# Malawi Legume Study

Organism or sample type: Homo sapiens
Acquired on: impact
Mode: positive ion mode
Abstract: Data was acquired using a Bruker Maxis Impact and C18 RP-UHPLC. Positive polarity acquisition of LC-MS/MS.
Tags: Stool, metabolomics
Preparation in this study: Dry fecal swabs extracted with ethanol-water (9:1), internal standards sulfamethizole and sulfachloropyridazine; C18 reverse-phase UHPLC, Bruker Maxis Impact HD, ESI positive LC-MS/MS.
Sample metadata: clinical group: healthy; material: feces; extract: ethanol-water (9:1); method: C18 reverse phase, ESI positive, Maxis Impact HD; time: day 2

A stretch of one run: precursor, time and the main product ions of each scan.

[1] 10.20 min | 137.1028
strong (>30%): 123.074 121.073 120.081 109.077 96.083 96.044

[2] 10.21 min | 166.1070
strong (>30%): 124.086
medium (5-30%): 148.087 125.076 107.061 84.044 83.059 81.042
weak (<5%): 149.068 146.952 138.103 126.087 123.079 122.142 121.079

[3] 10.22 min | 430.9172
strong (>30%): 429.314 429.285 428.302 226.951 158.963
medium (5-30%): 429.362 429.245 297.148 294.949 278.007 228.954 90.977 87.978 80.948

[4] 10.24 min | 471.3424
strong (>30%): 469.291 409.216 337.107 336.970 335.178 259.004 234.028 216.921
medium (5-30%): 359.969 344.105 230.004 209.085 191.018 132.987

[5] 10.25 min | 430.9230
strong (>30%): 226.951 158.963 90.977
medium (5-30%): 429.319 429.276 428.300 365.133 298.987 255.120 249.095 216.916 209.088 193.010 181.085

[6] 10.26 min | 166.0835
strong (>30%): 124.087
medium (5-30%): 125.071 84.047
weak (<5%): 149.111 148.086 126.076 125.025 123.927 123.089 123.074 122.084 121.100 85.041 81.043

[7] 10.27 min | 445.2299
strong (>30%): 445.232 443.339
medium (5-30%): 443.294 443.219 389.178 380.246 372.162 331.943 315.093 226.947 195.967 191.014 123.045
weak (<5%): 245.078

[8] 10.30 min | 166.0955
strong (>30%): 166.098 124.086
medium (5-30%): 148.088 125.069
weak (<5%): 151.096 150.063 149.094 135.073 124.055 108.077 107.089 99.094 96.057 84.067

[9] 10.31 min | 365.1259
strong (>30%): 226.951 158.964 90.977
medium (5-30%): 363.252 363.220 303.163 244.106 243.101 242.725 230.979 227.954 161.015 105.035 82.026

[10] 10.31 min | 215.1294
strong (>30%): 215.127 207.022 197.105 175.084 173.080 135.008 80.948
medium (5-30%): 200.118 176.117 176.074 175.057 148.979

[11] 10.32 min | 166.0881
strong (>30%): 124.087
medium (5-30%): 148.088 125.075 84.044
weak (<5%): 150.071 149.088 149.069 147.095 123.146 123.111 123.086 108.056 107.056 87.935

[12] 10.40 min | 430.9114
strong (>30%): 429.282 226.951 158.963 90.978
medium (5-30%): 428.309 428.241 382.184 375.339 373.146 365.136 363.196 304.132 284.963 159.968

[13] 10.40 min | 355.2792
strong (>30%): 355.280
medium (5-30%): 353.255 353.202 295.182 289.142 251.966 242.897 237.115 235.127 216.908 168.033 158.966 124.086 90.976

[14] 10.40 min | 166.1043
strong (>30%): 124.087
medium (5-30%): 148.090 125.082 123.078
weak (<5%): 149.051 126.090 126.062 108.998 107.062 84.042 83.060 82.023

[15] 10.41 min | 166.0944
strong (>30%): 124.087
medium (5-30%): 148.089 125.075
weak (<5%): 155.021 124.959 124.066 123.077 84.044 83.060

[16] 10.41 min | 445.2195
strong (>30%): 443.331
medium (5-30%): 443.222 400.235 399.929 399.231 331.946 264.961 263.957 249.074 242.934 242.863 148.013 124.086 90.976

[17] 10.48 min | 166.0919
strong (>30%): 124.087
medium (5-30%): 148.088 125.086 84.045
weak (<5%): 149.066 138.093 131.076 124.055 121.073 108.004 107.059 96.923 83.059 82.048

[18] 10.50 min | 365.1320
strong (>30%): 365.135
medium (5-30%): 226.951 158.962 90.977
weak (<5%): 363.218 363.174 306.142 303.178 295.119 243.095 211.812 197.086 162.047 147.015

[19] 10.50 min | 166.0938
strong (>30%): 166.097 124.087
medium (5-30%): 148.085 125.077
weak (<5%): 150.080 126.114 126.088 125.032 122.070 105.065 97.079 84.042 83.059 81.043
